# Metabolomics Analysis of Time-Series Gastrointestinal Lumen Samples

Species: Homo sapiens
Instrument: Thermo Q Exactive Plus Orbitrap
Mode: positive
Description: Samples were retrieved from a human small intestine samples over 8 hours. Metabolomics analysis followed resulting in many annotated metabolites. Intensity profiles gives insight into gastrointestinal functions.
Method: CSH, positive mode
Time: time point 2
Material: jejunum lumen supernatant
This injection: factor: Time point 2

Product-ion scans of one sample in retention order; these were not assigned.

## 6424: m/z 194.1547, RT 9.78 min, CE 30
质荷比,相对强度
98.060,10
135.045,31
194.155,1000

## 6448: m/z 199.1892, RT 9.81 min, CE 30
质荷比,相对强度
74.097,7
199.189,1000

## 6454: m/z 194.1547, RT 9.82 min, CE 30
质荷比,相对强度
135.044,26
194.155,1000

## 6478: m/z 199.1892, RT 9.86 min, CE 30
质荷比,相对强度
74.097,9
83.086,6
199.189,1000

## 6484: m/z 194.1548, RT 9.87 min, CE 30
质荷比,相对强度
98.060,10
135.044,27
194.155,1000

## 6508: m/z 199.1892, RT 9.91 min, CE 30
质荷比,相对强度
74.097,9
83.086,7
199.189,1000

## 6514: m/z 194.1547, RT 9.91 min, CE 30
质荷比,相对强度
98.060,8
135.044,25
194.155,1000

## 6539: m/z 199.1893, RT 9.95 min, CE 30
质荷比,相对强度
74.097,10
199.189,1000

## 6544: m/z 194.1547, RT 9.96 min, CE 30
质荷比,相对强度
98.060,10
135.044,25
194.155,1000

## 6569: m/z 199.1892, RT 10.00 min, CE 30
质荷比,相对强度
74.097,9
83.085,6
84.089,6
199.189,1000

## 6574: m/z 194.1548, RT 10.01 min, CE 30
质荷比,相对强度
98.060,10
135.045,25
194.155,1000

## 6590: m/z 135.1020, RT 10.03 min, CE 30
质荷比,相对强度
73.065,1000
95.537,755
96.207,769
96.891,833

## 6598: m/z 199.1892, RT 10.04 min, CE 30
质荷比,相对强度
74.097,10
100.076,5
111.117,6
199.189,1000

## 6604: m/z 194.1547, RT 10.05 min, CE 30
质荷比,相对强度
98.060,8
135.044,20
194.155,1000

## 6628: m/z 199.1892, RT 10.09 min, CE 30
质荷比,相对强度
74.097,9
100.076,6
199.189,1000

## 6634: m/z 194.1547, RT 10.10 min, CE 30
质荷比,相对强度
98.060,9
135.045,23
194.155,1000

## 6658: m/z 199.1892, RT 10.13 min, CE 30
质荷比,相对强度
74.097,9
111.117,6
199.189,1000

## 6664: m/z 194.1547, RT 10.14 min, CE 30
质荷比,相对强度
98.060,10
135.045,24
194.155,1000

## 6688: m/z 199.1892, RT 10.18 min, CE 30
质荷比,相对强度
74.097,10
199.189,1000

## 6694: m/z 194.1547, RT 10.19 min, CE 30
质荷比,相对强度
98.060,8
135.044,27
194.155,1000

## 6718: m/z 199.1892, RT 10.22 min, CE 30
质荷比,相对强度
74.097,11
83.086,7
111.117,6
199.189,1000

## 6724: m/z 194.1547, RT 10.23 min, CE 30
质荷比,相对强度
98.060,12
135.044,23
194.155,1000

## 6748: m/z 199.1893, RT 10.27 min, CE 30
质荷比,相对强度
74.097,7
199.189,1000

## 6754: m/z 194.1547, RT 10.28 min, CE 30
质荷比,相对强度
98.060,9
135.044,27
194.155,1000

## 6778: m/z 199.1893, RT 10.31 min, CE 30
质荷比,相对强度
74.097,7
83.086,6
199.189,1000

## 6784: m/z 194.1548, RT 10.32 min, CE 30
质荷比,相对强度
135.045,23
194.155,1000

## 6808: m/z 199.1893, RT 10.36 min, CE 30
质荷比,相对强度
74.097,10
100.076,6
199.189,1000

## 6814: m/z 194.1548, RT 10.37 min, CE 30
质荷比,相对强度
98.060,10
135.045,24
194.155,1000

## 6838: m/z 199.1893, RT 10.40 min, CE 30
质荷比,相对强度
74.096,9
83.086,6
199.189,1000

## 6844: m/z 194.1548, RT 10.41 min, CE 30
质荷比,相对强度
98.060,9
135.045,24
194.155,1000

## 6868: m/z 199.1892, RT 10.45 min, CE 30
质荷比,相对强度
74.097,8
100.076,7
199.189,1000

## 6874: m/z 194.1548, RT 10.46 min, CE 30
质荷比,相对强度
98.060,8
135.044,23
194.155,1000

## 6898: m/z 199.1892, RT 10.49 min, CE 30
质荷比,相对强度
74.097,11
83.086,7
100.076,5
111.117,7
199.189,1000

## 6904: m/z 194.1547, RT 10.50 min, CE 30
质荷比,相对强度
98.060,9
135.044,21
194.155,1000

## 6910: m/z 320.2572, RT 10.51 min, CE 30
质荷比,相对强度
75.753,15
88.931,17
100.732,16
102.193,15
161.290,16
202.517,22
248.562,17
320.257,1000

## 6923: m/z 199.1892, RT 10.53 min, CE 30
质荷比,相对强度
74.097,9
199.189,1000

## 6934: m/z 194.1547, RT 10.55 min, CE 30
质荷比,相对强度
98.060,10
135.044,26
194.155,1000

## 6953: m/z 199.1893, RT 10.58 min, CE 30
质荷比,相对强度
74.097,7
199.189,1000

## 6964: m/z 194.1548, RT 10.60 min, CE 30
质荷比,相对强度
98.060,11
135.045,25
194.155,1000

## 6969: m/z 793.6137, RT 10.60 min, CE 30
质荷比,相对强度
151.940,843
164.122,859
410.923,1000
661.081,947

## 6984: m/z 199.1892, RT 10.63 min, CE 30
质荷比,相对强度
74.097,8
83.086,7
100.076,6
199.189,1000

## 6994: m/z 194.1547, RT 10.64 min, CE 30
质荷比,相对强度
98.060,10
135.045,23
194.155,1000

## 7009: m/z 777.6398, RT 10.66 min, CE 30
质荷比,相对强度
83.010,229
90.894,66
147.117,81
223.167,654
251.164,795
267.157,484
363.288,86
368.345,107
571.949,66
619.508,1000
635.508,425
731.628,263
775.616,69
777.638,226

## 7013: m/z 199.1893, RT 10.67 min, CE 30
质荷比,相对强度
74.097,8
84.089,6
199.189,1000

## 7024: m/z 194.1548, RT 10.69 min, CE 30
质荷比,相对强度
98.060,8
135.044,21
194.155,1000

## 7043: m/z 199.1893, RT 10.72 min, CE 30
质荷比,相对强度
74.096,10
83.086,6
111.117,6
199.189,1000

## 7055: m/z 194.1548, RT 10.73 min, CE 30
质荷比,相对强度
98.060,9
135.045,25
194.155,1000

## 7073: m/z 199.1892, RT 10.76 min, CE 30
质荷比,相对强度
74.096,8
83.086,6
111.117,6
199.189,1000

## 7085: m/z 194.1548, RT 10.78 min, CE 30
质荷比,相对强度
98.060,10
135.045,25
194.155,1000

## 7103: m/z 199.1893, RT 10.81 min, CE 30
质荷比,相对强度
74.096,9
83.086,7
111.117,5
199.189,1000

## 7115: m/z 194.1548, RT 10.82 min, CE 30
质荷比,相对强度
98.060,14
135.045,23
194.155,1000

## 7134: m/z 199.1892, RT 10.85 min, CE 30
质荷比,相对强度
74.097,10
199.189,1000

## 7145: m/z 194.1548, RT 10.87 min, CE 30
质荷比,相对强度
98.060,11
135.045,23
194.155,1000

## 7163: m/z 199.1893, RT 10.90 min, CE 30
质荷比,相对强度
74.097,7
83.086,7
199.189,1000

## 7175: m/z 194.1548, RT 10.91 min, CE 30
质荷比,相对强度
98.060,9
135.044,20
194.155,1000

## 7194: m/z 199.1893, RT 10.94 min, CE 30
质荷比,相对强度
74.097,9
199.189,1000

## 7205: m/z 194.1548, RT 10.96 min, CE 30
质荷比,相对强度
98.060,11
135.044,20
194.155,1000

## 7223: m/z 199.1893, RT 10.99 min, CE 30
质荷比,相对强度
74.097,11
199.189,1000

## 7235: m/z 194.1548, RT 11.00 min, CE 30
质荷比,相对强度
98.060,9
135.045,18
194.155,1000

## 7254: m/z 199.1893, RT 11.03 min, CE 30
质荷比,相对强度
74.097,8
100.076,6
111.117,6
199.189,1000

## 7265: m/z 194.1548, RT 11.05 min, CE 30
质荷比,相对强度
98.060,8
135.045,17
194.155,1000

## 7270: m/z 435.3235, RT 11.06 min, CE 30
质荷比,相对强度
167.079,828
183.024,840
405.725,917
406.860,1000

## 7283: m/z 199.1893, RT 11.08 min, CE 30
质荷比,相对强度
74.097,10
199.189,1000

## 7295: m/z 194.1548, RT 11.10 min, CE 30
质荷比,相对强度
98.060,11
135.044,22
194.155,1000

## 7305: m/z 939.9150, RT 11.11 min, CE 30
质荷比,相对强度
71.086,29
88.112,1000

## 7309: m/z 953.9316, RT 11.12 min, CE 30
质荷比,相对强度
85.101,77
102.128,1000

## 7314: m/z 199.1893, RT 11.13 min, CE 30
质荷比,相对强度
74.097,8
111.117,9
199.189,1000

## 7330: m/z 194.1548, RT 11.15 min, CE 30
质荷比,相对强度
98.060,8
135.045,22
194.155,1000

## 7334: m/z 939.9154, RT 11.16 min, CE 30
质荷比,相对强度
71.086,36
88.112,1000

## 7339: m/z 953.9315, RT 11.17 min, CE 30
质荷比,相对强度
85.102,89
102.128,1000

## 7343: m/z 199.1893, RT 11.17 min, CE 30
质荷比,相对强度
74.096,8
83.086,7
111.117,6
199.189,1000

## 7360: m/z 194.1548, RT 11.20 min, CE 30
质荷比,相对强度
98.060,13
135.045,25
194.155,1000

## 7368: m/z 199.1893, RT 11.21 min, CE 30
质荷比,相对强度
74.097,8
83.086,6
111.117,6
199.189,1000

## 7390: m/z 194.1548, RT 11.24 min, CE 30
质荷比,相对强度
98.060,10
135.044,21
194.155,1000

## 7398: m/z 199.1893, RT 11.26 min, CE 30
质荷比,相对强度
74.097,7
83.086,7
199.189,1000

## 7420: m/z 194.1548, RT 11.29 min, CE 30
质荷比,相对强度
98.060,9
135.045,25
194.155,1000

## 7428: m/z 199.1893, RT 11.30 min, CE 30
质荷比,相对强度
74.097,9
199.189,1000

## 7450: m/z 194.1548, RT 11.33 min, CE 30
质荷比,相对强度
98.060,9
135.044,21
194.155,1000

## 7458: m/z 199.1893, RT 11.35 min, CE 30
质荷比,相对强度
74.097,8
199.189,1000

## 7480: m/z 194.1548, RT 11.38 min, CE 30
质荷比,相对强度
135.045,21
194.155,1000

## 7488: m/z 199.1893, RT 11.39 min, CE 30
质荷比,相对强度
74.097,9
100.076,6
199.189,1000

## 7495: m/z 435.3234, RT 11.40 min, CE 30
质荷比,相对强度
82.900,640
90.977,1000
142.015,607
375.981,738

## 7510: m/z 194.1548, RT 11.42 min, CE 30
质荷比,相对强度
98.060,10
135.045,22
194.155,1000

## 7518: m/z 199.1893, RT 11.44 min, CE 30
质荷比,相对强度
74.097,7
83.086,6
199.189,1000

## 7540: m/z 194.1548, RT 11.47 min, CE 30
质荷比,相对强度
98.060,10
135.044,19
194.155,1000

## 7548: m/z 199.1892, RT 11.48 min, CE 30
质荷比,相对强度
74.097,8
100.076,7
199.189,1000

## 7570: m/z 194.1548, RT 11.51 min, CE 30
质荷比,相对强度
98.060,11
135.044,22
194.155,1000

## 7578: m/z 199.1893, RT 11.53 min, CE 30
质荷比,相对强度
74.097,8
111.117,8
199.189,1000

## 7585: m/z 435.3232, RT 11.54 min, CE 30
质荷比,相对强度
75.465,886
98.684,802
113.058,818
426.849,1000

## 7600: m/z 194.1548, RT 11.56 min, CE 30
质荷比,相对强度
98.060,9
135.045,20
194.155,1000

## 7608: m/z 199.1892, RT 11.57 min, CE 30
质荷比,相对强度
74.097,11
111.117,6
199.189,1000
